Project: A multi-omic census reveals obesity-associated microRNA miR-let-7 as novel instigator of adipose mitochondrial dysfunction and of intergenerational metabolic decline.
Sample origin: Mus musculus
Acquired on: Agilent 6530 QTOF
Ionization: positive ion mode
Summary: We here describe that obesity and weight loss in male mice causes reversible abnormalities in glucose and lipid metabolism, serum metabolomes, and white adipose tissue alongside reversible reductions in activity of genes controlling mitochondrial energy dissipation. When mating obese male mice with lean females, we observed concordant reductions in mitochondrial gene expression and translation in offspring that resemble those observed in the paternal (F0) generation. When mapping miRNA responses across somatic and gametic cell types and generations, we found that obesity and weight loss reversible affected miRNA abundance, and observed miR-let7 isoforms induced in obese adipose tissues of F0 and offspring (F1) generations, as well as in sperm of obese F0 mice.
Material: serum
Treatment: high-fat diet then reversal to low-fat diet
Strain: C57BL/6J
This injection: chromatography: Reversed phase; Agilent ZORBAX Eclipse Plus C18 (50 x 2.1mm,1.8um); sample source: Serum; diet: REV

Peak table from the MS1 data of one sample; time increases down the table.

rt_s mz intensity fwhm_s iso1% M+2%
342 314.307 1.0e3 3 - -
342 191.101 9.8e2 4 - -
342 527.225 8.2e2 9 - -
342 130.157 6.8e2 6 - -
342 288.179 1.6e3 6 - -
342 121.139 1.4e3 8 - -
342 277.142 7.9e2 13 - -
343 373.273 2.4e3 2 - -
343 355.261 7.5e2 2 - -
343 230.247 2.8e3 2 - -
343 455.224 6.6e2 2 - -
344 224.127 1.1e3 2 - -
344 456.332 9.9e2 1 - -
344 512.335 6.9e2 4 - -
344 290.269 3.7e3 2 - -
344 420.267 1.6e3 3 - -
344 147.078 9.3e2 2 - -
344 333.210 7.0e2 4 - -
345 342.166 9.9e2 5 - -
345 235.096 1.1e3 2 - -
346 388.198 1.0e3 2 - -
346 302.211 9.8e2 2 - -
346 437.184 8.7e2 3 - -
346 432.224 1.2e3 2 - -
346 476.247 8.0e2 2 - -
347 182.984 1.7e3 34 - -
347 342.170 1.0e3 4 - -
347 320.186 3.3e3 4 - -
347 293.139 1.1e3 12 - -
348 200.237 2.1e3 2 - -
348 89.507 1.6e3 25 - -
348 121.140 1.4e3 6 - -
348 420.307 8.2e2 4 - -
348 125.986 1.4e3 29 - -
348 483.193 7.5e2 5 - -
348 106.086 7.5e2 14 - -
349 141.958 2.8e3 40 - -
349 337.161 1.0e3 3 - -
349 158.000 6.8e2 4 - -
349 223.168 1.3e3 2 - -
349 337.166 7.9e2 6 - -
349 81.521 7.6e2 5 - -
350 381.185 9.6e2 4 - -
350 213.146 7.9e2 3 - -
350 167.013 7.6e2 9 - -
350 260.133 9.3e2 1 - -
351 272.260 2.1e3 2 - -
351 276.159 2.1e3 4 - -
351 274.270 8.0e2 7 - -
351 272.257 2.2e3 3 - -
351 140.068 2.2e3 26 - -
351 214.253 2.3e3 2 - -
352 136.049 9.8e2 14 - -
352 391.287 1.2e3 2 - -
352 242.284 1.0e3 2 - -
352 420.316 8.3e2 3 - -
352 373.274 9.9e2 2 - -
352 130.159 7.6e2 8 - -
353 320.185 1.2e3 2 - -
353 240.233 1.1e3 2 - -
353 332.205 9.9e2 2 - -
354 175.073 1.0e3 2 - -
354 943.990 7.6e2 22 - -
354 515.142 1.1e3 2 - -
354 471.181 7.0e2 4 - -
355 684.163 1.6e3 3 49 -
355 451.196 1.2e3 7 - -
355 376.230 8.5e2 9 - -
355 352.226 3.2e3 2 - -
355 121.141 1.4e3 1 - -
356 274.196 1.6e3 3 - -
356 106.087 9.1e2 2 - -
356 121.168 8.4e2 6 - -
357 271.151 7.9e2 2 - -
358 276.160 1.2e3 2 - -
358 575.138 9.6e2 6 - -
358 274.144 3.4e3 3 - -
358 121.139 1.4e3 3 - -
358 537.182 9.3e2 2 - -
358 132.098 6.7e2 4 - -
358 515.200 1.7e3 2 - -
358 575.146 1.1e3 4 - -
358 537.190 8.3e2 5 - -
359 213.145 1.4e3 3 - -
359 191.161 6.9e2 2 - -
359 317.197 1.6e3 2 - -
359 339.178 1.6e3 2 - -
359 524.370 1.9e3 18 36 -
359 492.278 8.9e2 2 - -
359 100.156 6.6e2 14 - -
360 448.254 1.7e3 3 - -
360 130.161 6.7e2 3 - -
360 302.140 1.8e3 3 - -
360 332.206 8.9e2 5 - -
360 404.229 3.5e3 2 25 -
360 583.259 2.2e3 2 - -
360 101.076 2.1e3 10 - -
360 223.098 9.3e2 3 - -
361 365.160 2.2e3 3 - -
361 223.169 7.6e2 2 - -
361 368.212 8.3e2 3 - -
362 321.132 3.1e3 2 - -
362 318.299 1.1e3 2 - -
362 619.169 1.9e3 4 31 -
362 559.222 1.9e3 2 - -
362 581.213 1.5e3 4 - -
363 228.195 3.3e3 4 - -
363 250.177 3.0e3 4 26 -
363 277.108 2.2e3 3 - -
363 272.151 1.7e3 4 - -
363 302.137 1.5e3 3 - -
363 395.206 9.8e2 3 - -
364 274.147 1.8e3 3 - -
364 114.067 1.5e3 19 - -
364 251.128 8.4e2 2 - -
364 626.235 8.0e2 2 - -
364 663.200 1.7e3 3 40 -
364 620.284 1.1e3 3 - -
365 663.190 1.6e3 4 42 -
365 625.238 1.6e3 3 - -
366 279.097 1.8e3 2 - -
366 301.077 1.5e3 2 - -
366 182.980 1.4e3 4 - -
366 707.223 8.9e2 3 - -
366 222.170 4.2e3 2 23 -
366 691.247 3.7e3 4 39 -
366 270.314 2.3e3 2 - -
367 155.105 2.9e3 2 - -
367 109.100 1.3e3 2 - -
367 669.265 1.0e3 4 - -
367 241.123 8.8e2 2 - -
367 136.047 7.2e2 2 - -
368 195.174 3.0e3 2 - -
368 177.163 1.7e3 2 - -
368 373.270 2.7e3 3 - -
368 426.321 2.2e3 2 - -
368 182.984 1.3e3 3 - -
368 355.263 1.2e3 3 - -
368 735.272 1.2e3 4 - -
368 524.369 1.9e3 20 - -
368 341.360 1.0e3 5 - -
368 442.299 9.8e2 5 - -
369 366.241 1.5e3 2 - -
369 121.176 8.2e2 3 - -
369 457.271 7.7e2 13 - -
370 342.372 3.0e3 3 25 -
370 130.156 1.1e3 5 - -
370 219.138 1.1e3 2 - -
370 555.185 9.3e2 3 - -
370 90.507 6.6e2 15 - -
370 247.133 2.0e3 3 - -
370 943.992 8.6e2 19 - -
370 136.050 8.5e2 7 - -
370 156.042 6.6e2 1 - -
371 145.075 6.9e2 2 - -
372 272.185 1.8e3 2 - -
372 173.080 7.4e2 8 - -
372 167.106 9.5e2 2 - -
372 409.221 1.3e3 3 - -
372 442.303 1.2e3 7 - -
373 214.089 8.9e2 2 - -
373 333.130 6.7e2 2 - -
373 457.276 1.1e3 5 - -
373 145.987 6.9e2 4 - -
374 276.158 1.5e3 2 - -
374 495.201 1.0e3 2 - -
374 223.988 9.8e2 5 - -
375 487.167 9.5e2 3 - -
375 288.098 8.0e2 2 - -
375 261.148 2.8e3 3 - -
375 288.167 1.1e3 2 - -
375 217.107 6.9e2 5 - -
376 188.072 1.6e3 2 - -
376 241.180 1.2e3 2 - -
376 257.303 1.0e3 6 - -
376 100.156 8.2e2 10 - -
376 923.013 2.3e3 68 21 -
377 479.226 2.0e3 8 - -
377 114.069 1.2e3 5 - -
377 330.338 1.2e3 2 - -
377 294.173 9.0e2 3 - -
377 525.371 7.2e2 15 - -
377 391.206 1.4e3 2 - -
377 367.207 8.2e2 3 - -
378 369.224 7.2e2 3 - -
378 177.163 7.0e2 2 - -
378 262.146 1.7e3 2 - -
378 339.159 9.6e2 2 - -
378 433.329 8.0e2 4 - -
378 558.422 7.8e2 5 - -
378 348.200 7.0e2 2 - -
378 274.202 6.8e2 2 - -
379 279.157 1.8e3 6 - -
379 421.317 7.3e2 7 - -
379 156.041 8.4e2 18 - -
380 249.115 1.2e3 2 - -
380 136.051 7.3e2 10 - -
380 106.086 8.3e2 21 - -
380 178.122 7.4e2 20 - -
380 271.189 3.9e3 3 18 -
380 249.205 3.5e3 2 18 -
380 182.972 8.7e2 2 - -
381 304.173 1.2e3 3 - -
381 342.374 3.0e3 2 - -
381 172.169 1.3e3 2 - -
382 402.241 2.7e3 3 - -
382 251.126 1.7e3 2 - -
382 345.228 1.7e3 2 - -
382 191.070 1.5e3 2 - -
383 367.208 1.7e3 2 - -
383 264.268 1.4e3 2 - -
383 340.354 1.1e3 3 - -
383 182.981 1.2e3 4 - -
383 263.128 2.0e3 4 - -
383 418.278 9.2e2 4 - -
384 262.157 9.1e2 2 - -
384 439.208 2.3e3 4 - -
384 421.322 1.1e3 4 - -
384 269.175 1.7e3 6 - -
384 222.185 1.6e3 2 - -
384 184.985 6.9e2 12 - -
385 269.178 1.5e3 3 - -
385 270.184 6.6e2 1 - -
385 311.187 2.8e3 2 24 -
385 245.081 2.2e3 2 - -
385 114.067 2.0e3 45 - -
385 137.131 1.3e3 3 - -
385 487.171 1.3e3 4 27 -
386 332.332 3.9e3 2 27 -
386 473.130 3.0e3 2 28 -
386 227.200 2.0e3 2 - -
386 452.201 1.6e3 2 - -
386 493.237 1.2e3 6 43 -
386 526.395 7.1e2 4 - -
386 614.450 6.7e2 2 - -
386 457.269 1.7e3 13 - -
386 143.034 1.2e3 5 - -
386 482.367 8.2e2 4 51 -
387 482.373 8.6e2 2 - -
387 443.294 7.9e2 5 - -
387 243.140 1.4e3 3 - -
387 438.341 8.9e2 3 40 -
387 468.310 3.8e3 3 - -
387 469.307 9.1e2 3 - -
387 490.294 8.5e2 2 - -
387 221.151 7.9e2 2 - -
387 394.320 6.7e2 2 - -
388 425.152 4.1e3 2 25 18
388 355.252 7.8e2 4 - -
388 279.099 1.1e3 2 - -
388 340.356 1.1e3 5 - -
388 147.078 7.4e2 7 - -
388 140.070 1.7e3 2 - -
388 118.086 1.3e3 7 - -
389 145.078 1.0e3 1 - -
390 404.255 1.2e3 3 - -
390 473.141 6.7e2 4 - -
390 458.271 6.7e2 4 - -
390 859.596 1.2e3 2 - -
391 943.990 1.0e3 19 - -
391 494.324 1.6e3 3 - -
391 122.093 1.1e3 11 - -
392 297.246 6.7e2 4 - -
392 518.321 1.4e3 3 - -
392 337.231 1.2e3 5 - -
392 340.360 1.1e3 4 - -
392 512.332 1.8e3 2 - -
393 295.192 3.3e3 2 - -
393 507.256 1.6e3 5 - -
393 267.158 1.2e3 6 - -
393 145.113 6.9e2 4 - -
393 508.267 1.2e3 3 42 -
393 362.334 1.0e3 8 - -
393 360.339 2.5e3 9 - -
393 143.032 1.8e3 28 - -
393 145.078 1.2e3 4 - -
394 305.173 2.5e3 3 - -
394 487.173 1.1e3 5 - -
394 559.226 8.7e2 2 - -
394 306.172 7.7e2 2 - -
394 521.261 7.6e2 5 - -
394 471.175 1.5e3 3 - -
394 283.193 9.3e2 3 - -
394 559.232 7.2e2 3 - -
394 173.079 9.0e2 4 - -
394 217.109 8.1e2 6 - -
394 205.144 6.7e2 5 - -
395 443.297 7.2e2 4 - -
395 434.332 8.4e2 10 - -
395 60.045 2.8e3 43 - -
395 422.328 7.4e2 4 - -
396 293.177 1.6e3 4 - -
396 360.353 1.5e3 1 - -
396 275.165 1.4e3 12 - -
396 517.303 1.1e3 3 - -
396 331.226 8.7e2 5 - -
396 105.108 7.1e2 3 - -
396 516.306 3.9e3 3 - -
396 327.195 6.9e2 6 - -
396 257.304 7.3e2 12 - -
397 147.983 1.0e3 17 - -
397 487.178 7.3e2 2 - -
397 860.603 1.2e3 6 38 -
397 209.190 3.9e3 3 18 -
398 205.146 7.1e2 2 - -
398 312.360 1.2e3 2 - -
398 503.308 7.8e2 2 - -
398 100.156 1.2e3 23 - -
398 85.100 7.6e2 3 - -
399 145.078 1.4e3 6 - -
399 443.305 1.0e3 6 - -
399 184.986 7.3e2 8 - -
399 158.154 1.0e3 21 - -
400 145.111 7.6e2 7 - -
400 457.156 6.7e2 4 - -
401 544.342 2.7e3 2 - -
401 393.246 1.0e3 5 - -
401 406.204 1.0e3 20 - -
401 217.109 9.6e2 4 - -
401 333.210 8.8e2 2 - -
401 393.240 9.3e2 2 - -
402 542.324 2.1e3 3 44 -
402 468.422 1.3e3 4 - -
402 351.212 9.9e2 12 - -
402 147.073 7.2e2 3 - -
402 223.986 6.9e2 1 - -
402 353.216 3.2e3 3 19 -
402 502.290 1.7e3 3 - -
402 590.320 1.7e3 3 - -
402 524.371 7.5e2 4 - -
402 508.272 7.4e2 5 - -
402 297.242 1.8e3 4 - -
402 135.117 1.3e3 4 - -
402 121.170 9.5e2 20 - -
402 340.363 9.2e2 3 - -
403 228.268 2.1e3 26 - -
403 253.217 8.9e2 3 - -
403 458.274 7.5e2 4 - -
403 486.427 7.2e2 3 - -
403 478.297 9.8e2 3 - -
403 333.203 7.6e2 4 - -
403 303.238 8.6e2 3 - -
403 205.148 7.1e2 5 - -
404 395.257 1.3e3 17 - -
404 397.242 8.2e2 3 - -
404 381.261 2.1e3 3 - -
404 376.305 1.8e3 2 26 -
404 178.121 7.3e2 4 - -
404 674.506 6.9e2 4 51 -
404 337.105 1.8e3 2 - -
404 1034.748 1.3e3 3 64 37
404 340.357 1.0e3 11 - -
404 482.323 9.9e2 3 - -
404 443.295 9.0e2 3 - -
404 355.259 7.3e2 5 - -
404 321.237 6.7e2 10 - -
405 121.137 1.6e3 4 - -
405 118.087 9.5e2 17 - -
405 487.169 7.8e2 3 - -
405 388.393 7.4e2 2 - -
405 195.123 7.2e2 6 - -
405 145.109 8.2e2 3 - -
405 634.309 7.1e2 3 45 -
405 147.078 1.2e3 5 - -
405 746.441 7.7e2 4 - -
405 864.510 7.1e2 5 - -
406 285.206 2.1e3 5 - -
406 228.268 1.8e3 3 - -
406 145.078 1.5e3 7 - -
406 335.219 7.3e2 3 - -
406 487.177 6.9e2 11 - -
406 422.338 9.5e2 3 - -
406 353.339 8.1e2 5 - -
406 352.338 1.8e3 27 - -
407 342.369 1.1e3 6 - -
407 281.244 9.7e2 4 - -
407 559.289 9.4e2 3 - -
407 351.212 8.8e2 4 - -
407 355.271 7.1e2 3 - -
407 558.297 2.2e3 2 - -
407 610.311 1.9e3 3 - -
407 341.232 1.0e3 3 - -
407 486.423 7.9e2 1 - -
407 611.306 7.1e2 4 - -
407 363.216 2.1e3 3 - -
408 357.277 1.3e3 2 - -
408 524.363 8.7e2 3 - -
408 678.298 7.6e2 4 - -
408 321.243 6.8e2 2 - -
408 340.387 2.4e3 2 31 -
408 382.441 2.4e3 3 - -
408 140.069 1.2e3 7 - -
408 182.191 9.5e2 15 - -
408 524.374 7.1e2 3 - -
408 217.106 1.1e3 10 - -
408 386.398 1.0e3 2 - -
409 406.207 1.1e3 5 - -
409 209.155 2.2e3 2 - -
409 228.270 2.3e3 3 - -
409 486.191 1.0e3 2 - -
